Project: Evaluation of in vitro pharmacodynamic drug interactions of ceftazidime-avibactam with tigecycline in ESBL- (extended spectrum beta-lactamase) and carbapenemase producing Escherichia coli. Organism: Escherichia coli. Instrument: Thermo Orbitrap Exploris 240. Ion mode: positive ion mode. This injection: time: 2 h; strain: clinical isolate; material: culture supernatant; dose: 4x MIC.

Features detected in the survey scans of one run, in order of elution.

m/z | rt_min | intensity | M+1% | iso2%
169.133 | 6.42 | 8.3e5 | - | -
554.318 | 6.42 | 6.2e5 | - | -
215.147 | 6.42 | 5.7e5 | - | -
366.202 | 6.44 | 1.5e6 | - | -
591.286 | 6.45 | 6.1e5 | - | -
233.161 | 6.45 | 5.8e5 | - | -
499.276 | 6.47 | 1.9e6 | 25 | -
414.167 | 6.47 | 6.5e5 | - | -
97.076 | 6.47 | 5.9e5 | - | -
74.060 | 6.49 | 2.2e6 | - | -
488.253 | 6.49 | 8.1e5 | - | -
320.196 | 6.50 | 5.6e6 | - | -
456.245 | 6.52 | 1.2e6 | 28 | -
419.249 | 6.52 | 7.4e5 | 32 | -
387.260 | 6.52 | 6.0e5 | - | -
521.271 | 6.53 | 2.4e6 | 26 | -
346.197 | 6.53 | 1.5e6 | 22 | -
313.121 | 6.53 | 1.2e6 | - | -
415.255 | 6.53 | 8.8e5 | - | -
376.186 | 6.55 | 2.6e6 | 25 | -
416.179 | 6.55 | 1.3e6 | 22 | -
432.153 | 6.55 | 1.0e6 | 26 | -
369.153 | 6.55 | 6.4e5 | - | -
301.175 | 6.55 | 5.7e5 | - | -
314.218 | 6.56 | 6.9e6 | 18 | -
100.076 | 6.56 | 5.8e6 | - | -
331.197 | 6.56 | 3.8e6 | 15 | -
120.081 | 6.56 | 3.0e6 | - | -
412.182 | 6.56 | 1.7e6 | 25 | -
148.097 | 6.56 | 1.4e6 | - | -
353.179 | 6.56 | 9.3e5 | - | -
199.108 | 6.56 | 9.0e5 | - | -
175.107 | 6.56 | 6.7e5 | - | -
249.123 | 6.58 | 5.8e5 | - | -
245.161 | 6.59 | 1.8e6 | 9 | -
448.276 | 6.59 | 1.4e6 | 18 | -
455.250 | 6.59 | 1.3e6 | 16 | -
529.261 | 6.59 | 1.2e6 | 22 | -
173.128 | 6.59 | 1.2e6 | - | -
241.154 | 6.59 | 9.6e5 | - | -
